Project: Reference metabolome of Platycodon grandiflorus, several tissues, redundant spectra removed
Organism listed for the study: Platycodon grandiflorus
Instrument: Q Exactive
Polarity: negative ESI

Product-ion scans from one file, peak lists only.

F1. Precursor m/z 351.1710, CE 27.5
strong (>30%): 351.1703
medium (5-30%): 59.0137 61.9884 121.1019 171.1032 192.9590 275.2016 293.2140 340.0881 344.9439

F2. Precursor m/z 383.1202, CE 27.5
strong (>30%): 59.0137 72.0474 98.8646 191.0562

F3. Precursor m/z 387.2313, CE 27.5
strong (>30%): 88.9240 119.8493 141.1336 182.9679

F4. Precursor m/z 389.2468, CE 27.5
strong (>30%): 69.0194
medium (5-30%): 66.7767 69.0234 73.9306 98.2177

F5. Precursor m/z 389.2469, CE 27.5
strong (>30%): 52.1440 71.2777 71.2814 91.0132 161.2531 336.9188 355.5194 358.4900 372.0004

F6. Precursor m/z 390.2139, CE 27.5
strong (>30%): 61.9883
medium (5-30%): 69.8821 114.0092 141.8603

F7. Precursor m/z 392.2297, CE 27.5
strong (>30%): 61.9883 71.0574
medium (5-30%): 73.0736 121.0294

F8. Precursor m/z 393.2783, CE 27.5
strong (>30%): 55.3256 61.3538 64.1649 65.4115 71.2729 86.7562 94.2513 105.0580 118.2459 142.4027

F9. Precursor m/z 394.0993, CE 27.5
strong (>30%): 61.9884
medium (5-30%): 59.0140 70.8485
weak (<5%): 50.8463 60.2739 70.8518 97.7699 119.9108 156.7386 256.3496

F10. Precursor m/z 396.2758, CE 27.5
strong (>30%): 69.2850 96.9602
medium (5-30%): 54.6625 55.6865 58.0271 60.6685 85.8213 98.2263 112.3842 165.0114

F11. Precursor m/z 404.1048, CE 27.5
strong (>30%): 61.9884

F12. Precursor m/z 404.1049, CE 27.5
strong (>30%): 61.9884

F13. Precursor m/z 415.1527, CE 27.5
strong (>30%): 59.0138 64.9470 71.0138 249.0625 267.0722 312.0240
medium (5-30%): 51.0164 94.9950

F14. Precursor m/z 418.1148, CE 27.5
strong (>30%): 59.0138 61.9885 71.0142 94.9944 148.9365 177.8635 221.2449

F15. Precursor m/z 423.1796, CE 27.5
strong (>30%): 59.0138 71.0139 73.0291 89.0250 101.0238 187.0988 365.0932 375.0266 406.1146

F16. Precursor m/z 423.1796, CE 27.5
strong (>30%): 59.0138 71.0139 73.0291 89.0250 101.0238 187.0988 365.0932 375.0266 406.1146

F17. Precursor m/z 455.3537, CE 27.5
strong (>30%): 455.3539
weak (<5%): 208.9495 272.1839

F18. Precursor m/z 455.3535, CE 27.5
strong (>30%): 455.3537
medium (5-30%): 57.7659 59.3416 71.2683 73.1307 135.2849

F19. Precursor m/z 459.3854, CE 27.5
strong (>30%): 459.3850
medium (5-30%): 71.0435
weak (<5%): 71.5464 83.6127 98.9570 181.4899

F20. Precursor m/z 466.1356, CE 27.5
strong (>30%): 59.0139 61.9883 71.0136 96.9603 430.1769

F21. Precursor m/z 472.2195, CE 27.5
strong (>30%): 69.0907
medium (5-30%): 71.0128 79.0530 133.9197

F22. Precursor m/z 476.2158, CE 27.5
strong (>30%): 61.9884

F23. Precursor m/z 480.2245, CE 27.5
strong (>30%): 59.0138 71.0139 228.7676 389.0174 430.9143 457.3994 458.2138

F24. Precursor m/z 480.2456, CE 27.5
strong (>30%): 61.9884

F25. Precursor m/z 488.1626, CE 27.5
strong (>30%): 61.9884

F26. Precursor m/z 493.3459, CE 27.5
strong (>30%): 64.2091 70.6087 73.2712 79.1605 83.4484 83.4824 119.4161 457.3695

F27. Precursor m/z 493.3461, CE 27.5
strong (>30%): 70.1586
medium (5-30%): 64.2314 70.1551 80.2127 98.2187 138.3662 163.2908 222.1962 251.3330 275.3778

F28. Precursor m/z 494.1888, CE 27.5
strong (>30%): 61.9884

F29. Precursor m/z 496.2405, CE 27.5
strong (>30%): 61.9884
weak (<5%): 461.1073

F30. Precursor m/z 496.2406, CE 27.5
strong (>30%): 61.9884
